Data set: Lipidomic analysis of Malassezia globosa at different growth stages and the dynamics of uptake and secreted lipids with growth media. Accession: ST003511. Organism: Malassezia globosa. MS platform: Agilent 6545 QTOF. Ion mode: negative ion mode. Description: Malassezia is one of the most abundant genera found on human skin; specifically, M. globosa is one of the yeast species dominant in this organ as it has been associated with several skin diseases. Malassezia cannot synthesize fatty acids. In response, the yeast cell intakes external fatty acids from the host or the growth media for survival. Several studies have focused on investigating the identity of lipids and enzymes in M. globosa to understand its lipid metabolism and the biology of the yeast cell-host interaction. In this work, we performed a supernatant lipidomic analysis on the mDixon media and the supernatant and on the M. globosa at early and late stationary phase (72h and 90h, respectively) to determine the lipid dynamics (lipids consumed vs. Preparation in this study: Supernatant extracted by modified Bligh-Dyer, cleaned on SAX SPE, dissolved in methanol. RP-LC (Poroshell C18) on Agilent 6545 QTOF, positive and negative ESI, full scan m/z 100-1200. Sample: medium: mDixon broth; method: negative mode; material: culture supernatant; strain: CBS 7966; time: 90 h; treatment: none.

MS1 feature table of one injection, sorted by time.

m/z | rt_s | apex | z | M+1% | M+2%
221.010 | 980 | 1.1e3 | - | - | -
220.028 | 980 | 1.3e3 | - | - | -
102.005 | 980 | 1.2e3 | - | - | -
221.024 | 980 | 1.2e3 | - | - | -
116.026 | 980 | 1.1e3 | - | - | -
219.049 | 981 | 1.9e3 | - | - | -
149.005 | 982 | 1.5e3 | - | - | -
160.009 | 982 | 1.2e3 | - | - | -
134.865 | 982 | 1.5e3 | - | - | -
246.066 | 983 | 1.1e3 | - | - | -
190.019 | 983 | 1.8e3 | - | - | -
982.990 | 984 | 2.4e3 | - | - | -
234.026 | 984 | 1.2e3 | - | - | -
218.014 | 986 | 9.6e2 | - | - | -
148.007 | 986 | 1.3e3 | - | - | -
217.035 | 986 | 9.9e2 | - | - | -
200.022 | 987 | 9.5e2 | - | - | -
246.026 | 987 | 1.4e3 | - | - | -
246.066 | 988 | 9.8e2 | - | - | -
112.007 | 989 | 1.7e3 | - | - | -
265.148 | 989 | 1.1e3 | - | - | -
118.996 | 989 | 9.7e2 | - | - | -
471.383 | 990 | 1.4e3 | - | - | -
326.189 | 990 | 1.1e3 | - | - | -
107.026 | 990 | 9.8e2 | - | - | -
730.622 | 991 | 1.2e3 | - | - | -
543.318 | 991 | 1.0e3 | - | - | -
746.616 | 991 | 1.7e3 | - | - | -
416.326 | 991 | 1.2e3 | - | - | -
247.025 | 992 | 1.3e3 | - | - | -
415.322 | 992 | 1.3e3 | - | - | -
216.015 | 992 | 9.5e2 | - | - | -
293.180 | 992 | 2.1e3 | - | - | -
161.005 | 992 | 1.1e3 | - | - | -
529.322 | 992 | 1.0e3 | - | - | -
593.134 | 993 | 9.6e2 | - | - | -
443.351 | 993 | 1.6e3 | - | - | -
1176.783 | 993 | 1.1e3 | - | - | -
1027.869 | 993 | 9.6e2 | - | - | -
501.308 | 993 | 1.3e3 | - | - | -
340.205 | 993 | 1.0e3 | - | - | -
255.233 | 994 | 1.3e3 | - | - | -
461.331 | 995 | 1.3e3 | - | - | -
1175.779 | 995 | 9.8e2 | - | - | -
128.999 | 995 | 1.4e3 | - | - | -
490.318 | 995 | 1.2e3 | - | - | -
123.902 | 996 | 1.1e3 | - | - | -
193.011 | 997 | 1.0e3 | - | - | -
173.009 | 997 | 1.2e3 | - | - | -
557.335 | 997 | 9.6e2 | - | - | -
159.021 | 997 | 9.7e2 | - | - | -
726.506 | 998 | 2.3e3 | - | - | -
156.014 | 998 | 1.7e3 | - | - | -
658.518 | 998 | 1.2e3 | - | - | -
728.506 | 998 | 1.9e3 | - | - | -
234.026 | 998 | 1.4e3 | - | - | -
160.009 | 998 | 1.0e3 | - | - | -
656.517 | 998 | 9.7e2 | - | - | -
202.998 | 999 | 2.0e3 | - | - | -
755.514 | 999 | 1.3e3 | 1 | 55 | -
729.509 | 1000 | 9.9e2 | - | - | -
223.028 | 1001 | 1.8e3 | - | - | -
165.041 | 1001 | 1.4e3 | - | - | -
1315.301 | 1001 | 1.0e3 | 1 | 106 | -
313.080 | 1002 | 1.6e3 | - | - | -
128.002 | 1002 | 1.2e3 | - | - | -
218.032 | 1002 | 1.6e3 | - | - | -
239.060 | 1002 | 2.0e3 | - | - | -
503.322 | 1005 | 1.5e3 | - | - | -
134.895 | 1005 | 1.1e3 | - | - | -
161.004 | 1006 | 1.2e3 | - | - | -
158.975 | 1007 | 9.8e2 | - | - | -
429.285 | 1007 | 1.0e3 | - | - | -
139.007 | 1008 | 1.6e3 | - | - | -
461.331 | 1008 | 1.1e3 | - | - | -
245.029 | 1008 | 1.0e3 | - | - | -
458.318 | 1008 | 9.5e2 | - | - | -
529.322 | 1009 | 1.3e3 | - | - | -
168.836 | 1009 | 1.1e3 | - | - | -
119.025 | 1009 | 9.9e2 | - | - | -
116.025 | 1010 | 9.7e2 | - | - | -
129.021 | 1010 | 2.5e3 | - | - | -
105.017 | 1011 | 1.4e3 | - | - | -
231.010 | 1011 | 1.0e3 | - | - | -
247.025 | 1012 | 1.1e3 | - | - | -
1227.285 | 1012 | 1.4e3 | 1 | 117 | -
532.320 | 1013 | 1.4e3 | - | - | -
1229.285 | 1013 | 1.3e3 | 1 | 66 | -
246.026 | 1015 | 1.4e3 | - | - | -
502.324 | 1015 | 9.5e2 | - | - | -
461.330 | 1016 | 1.2e3 | - | - | -
221.024 | 1016 | 1.1e3 | - | - | -
429.304 | 1017 | 1.5e3 | - | - | -
490.317 | 1017 | 1.2e3 | - | - | -
207.010 | 1017 | 1.6e3 | - | - | -
146.012 | 1018 | 2.2e3 | - | - | -
247.024 | 1018 | 1.0e3 | - | - | -
129.004 | 1019 | 1.2e3 | - | - | -
233.029 | 1020 | 1.2e3 | - | - | -
170.833 | 1021 | 1.4e3 | - | - | -
